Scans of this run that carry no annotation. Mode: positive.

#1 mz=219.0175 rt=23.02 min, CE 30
<pre>
98.9756|1.000
116.9859|0.685
134.9962|0.307
177.0065|0.163
177.0426|0.053
</pre>

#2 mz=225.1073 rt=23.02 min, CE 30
<pre>
123.0033|0.168
141.0136|1.000
158.9763|0.052
183.0241|0.121
</pre>

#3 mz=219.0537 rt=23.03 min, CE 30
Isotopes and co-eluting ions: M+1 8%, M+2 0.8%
<pre>
98.9756|1.000
116.9860|0.640
134.9963|0.279
177.0065|0.152
177.0426|0.052
</pre>

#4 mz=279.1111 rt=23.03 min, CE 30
<pre>
57.0707|0.245
149.0231|1.000
</pre>

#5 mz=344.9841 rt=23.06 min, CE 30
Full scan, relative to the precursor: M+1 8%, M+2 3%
<pre>
97.0373|0.049
104.9926|1.000
180.9779|0.091
198.9885|0.069
261.0299|0.056
262.9810|0.587
302.9353|0.053
344.9832|0.074
</pre>

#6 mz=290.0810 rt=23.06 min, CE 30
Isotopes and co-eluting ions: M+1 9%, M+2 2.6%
<pre>
163.9770|0.047
187.9765|0.325
205.9873|1.000
230.0232|0.045
246.0188|0.171
248.0339|0.215
</pre>

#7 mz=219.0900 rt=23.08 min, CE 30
<pre>
98.9757|1.000
116.9860|0.683
134.9963|0.309
177.0066|0.160
177.0427|0.051
</pre>

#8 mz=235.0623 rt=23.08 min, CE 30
<pre>
132.9581|1.000
150.9686|0.946
174.9686|0.060
175.0047|0.067
192.9790|0.150
192.9996|0.042
193.0162|0.048
</pre>

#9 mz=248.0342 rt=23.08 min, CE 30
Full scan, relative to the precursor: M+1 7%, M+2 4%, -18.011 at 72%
<pre>
97.0362|0.121
104.9924|0.292
125.8323|0.069
149.8072|0.087
187.9766|0.298
205.9873|1.000
206.9889|0.077
216.2474|0.071
246.0191|0.092
</pre>

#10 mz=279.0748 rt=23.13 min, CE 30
<pre>
57.0707|0.248
149.0231|1.000
</pre>

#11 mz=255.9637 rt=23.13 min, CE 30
<pre>
89.0603|0.983
92.0758|0.289
97.0362|0.633
131.1510|0.301
133.0857|0.944
153.9093|0.254
197.9207|0.268
239.1484|1.000
255.9630|0.423
</pre>

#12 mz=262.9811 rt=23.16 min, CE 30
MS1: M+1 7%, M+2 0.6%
<pre>
98.9757|0.070
104.9926|1.000
262.9804|0.048
</pre>

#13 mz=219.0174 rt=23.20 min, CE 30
<pre>
98.9756|1.000
116.9860|0.668
134.9963|0.308
177.0065|0.160
177.0427|0.055
195.0172|0.040
</pre>

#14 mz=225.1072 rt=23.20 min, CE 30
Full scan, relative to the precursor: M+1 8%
<pre>
123.0033|0.166
141.0136|1.000
158.9765|0.060
183.0241|0.114
</pre>

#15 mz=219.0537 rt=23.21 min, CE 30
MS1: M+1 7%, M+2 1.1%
<pre>
98.9756|1.000
116.9860|0.687
134.9963|0.309
177.0066|0.165
177.0427|0.053
</pre>

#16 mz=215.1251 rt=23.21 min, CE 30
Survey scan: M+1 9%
<pre>
53.9490|0.016
74.0969|0.103
81.0616|0.022
97.0374|0.030
116.0533|0.033
146.9745|0.035
215.1249|1.000
</pre>

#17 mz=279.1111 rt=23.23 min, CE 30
<pre>
57.0706|0.240
149.0230|1.000
</pre>

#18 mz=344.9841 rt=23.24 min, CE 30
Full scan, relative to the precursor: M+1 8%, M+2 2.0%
<pre>
97.0343|0.046
104.9926|1.000
180.9781|0.097
198.9886|0.117
261.0311|0.056
262.9808|0.782
280.9927|0.041
344.9837|0.107
</pre>

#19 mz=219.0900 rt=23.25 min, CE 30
<pre>
98.9757|1.000
116.9860|0.674
134.9963|0.312
177.0066|0.155
177.0427|0.053
</pre>

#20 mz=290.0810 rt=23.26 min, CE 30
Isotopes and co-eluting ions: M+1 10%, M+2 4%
<pre>
145.9663|0.041
187.9768|0.266
205.9873|1.000
228.0079|0.047
246.0182|0.143
248.0338|0.203
</pre>

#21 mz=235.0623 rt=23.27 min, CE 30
<pre>
132.9581|1.000
150.9686|0.914
155.9740|0.042
174.9683|0.067
175.0047|0.080
192.9789|0.150
193.0151|0.046
</pre>

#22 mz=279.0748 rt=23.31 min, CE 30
<pre>
57.0707|0.252
149.0231|1.000
</pre>

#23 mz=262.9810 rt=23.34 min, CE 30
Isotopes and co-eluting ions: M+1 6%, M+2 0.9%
<pre>
98.9756|0.089
104.9925|1.000
116.9858|0.045
262.9809|0.073
</pre>

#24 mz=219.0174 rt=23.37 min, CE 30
<pre>
98.9757|1.000
116.9860|0.680
134.9963|0.317
177.0066|0.163
177.0427|0.053
195.0171|0.040
</pre>

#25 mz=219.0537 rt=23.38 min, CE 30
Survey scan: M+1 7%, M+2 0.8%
<pre>
98.9757|1.000
116.9860|0.698
134.9963|0.307
177.0066|0.166
177.0427|0.053
195.0171|0.041
</pre>

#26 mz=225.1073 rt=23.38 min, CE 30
<pre>
123.0033|0.181
141.0136|1.000
158.9765|0.055
183.0240|0.138
</pre>

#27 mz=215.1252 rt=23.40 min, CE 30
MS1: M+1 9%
<pre>
74.0970|0.119
97.0373|0.030
146.9745|0.020
176.0978|0.017
215.1250|1.000
</pre>

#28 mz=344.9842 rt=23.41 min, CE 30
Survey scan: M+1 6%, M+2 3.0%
<pre>
97.0378|0.093
104.9926|1.000
180.9785|0.119
198.9889|0.093
261.0292|0.045
262.9810|0.810
344.9838|0.100
</pre>

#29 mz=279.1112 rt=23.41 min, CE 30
<pre>
57.0707|0.251
149.0231|1.000
</pre>

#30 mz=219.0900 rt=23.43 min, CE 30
<pre>
98.9757|1.000
116.9860|0.675
134.9963|0.307
177.0066|0.157
177.0427|0.046
195.0172|0.042
</pre>

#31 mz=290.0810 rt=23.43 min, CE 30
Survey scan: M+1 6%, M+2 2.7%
<pre>
163.9773|0.047
187.9766|0.280
205.9874|1.000
230.0233|0.042
246.0185|0.158
248.0342|0.186
</pre>

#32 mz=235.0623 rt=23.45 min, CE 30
<pre>
132.9582|1.000
150.9686|0.945
174.9683|0.068
175.0047|0.065
192.9788|0.153
193.0145|0.048
</pre>

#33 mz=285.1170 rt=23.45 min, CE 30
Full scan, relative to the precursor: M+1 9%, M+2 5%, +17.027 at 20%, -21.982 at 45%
<pre>
97.0362|0.050
98.9758|0.049
116.9663|0.145
140.9658|0.140
158.9765|1.000
159.0130|0.089
181.9921|0.041
199.0444|0.051
201.0233|0.298
241.0902|0.040
243.0699|0.232
243.1069|0.079
261.0302|0.083
</pre>

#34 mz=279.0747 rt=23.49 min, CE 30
<pre>
57.0706|0.265
149.0230|1.000
</pre>

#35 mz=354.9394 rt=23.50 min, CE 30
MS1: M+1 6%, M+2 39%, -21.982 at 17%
<pre>
97.0360|0.306
180.9772|1.000
196.9179|0.261
198.9732|0.175
198.9878|0.976
317.3462|0.198
</pre>

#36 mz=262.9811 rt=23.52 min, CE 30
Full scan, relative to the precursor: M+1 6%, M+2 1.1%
<pre>
98.9757|0.094
104.9926|1.000
116.9860|0.043
262.9806|0.081
</pre>

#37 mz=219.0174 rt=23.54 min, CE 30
<pre>
98.9757|1.000
116.9860|0.683
134.9963|0.309
177.0066|0.155
177.0427|0.049
195.0171|0.041
</pre>

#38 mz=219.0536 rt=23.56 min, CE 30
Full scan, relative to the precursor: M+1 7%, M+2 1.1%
<pre>
98.9757|1.000
116.9860|0.670
134.9963|0.306
177.0065|0.161
177.0426|0.053
195.0172|0.041
</pre>

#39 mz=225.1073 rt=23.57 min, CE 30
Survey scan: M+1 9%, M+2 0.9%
<pre>
123.0032|0.167
141.0136|1.000
158.9766|0.047
183.0241|0.136
</pre>

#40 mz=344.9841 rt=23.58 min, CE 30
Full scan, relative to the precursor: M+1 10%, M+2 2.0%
<pre>
72.9163|0.085
97.0362|0.049
104.9925|1.000
180.9784|0.108
198.9891|0.091
261.0314|0.074
262.9809|0.673
344.9846|0.119
</pre>

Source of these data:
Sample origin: Mus musculus
Instrument: Thermo Q Exactive Plus Orbitrap
Time: 48 hours after transfection
Material: Neuro2A cells
Strain: N2A Piezo1 knockout cell line
Method: positive ionization, reversed phase lipidomics
Sample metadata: chromatography: Reversed phase; Agilent InfinityLab Poroshell 120 EC-C18 (100 x 3mm,2.7um)
Dataset: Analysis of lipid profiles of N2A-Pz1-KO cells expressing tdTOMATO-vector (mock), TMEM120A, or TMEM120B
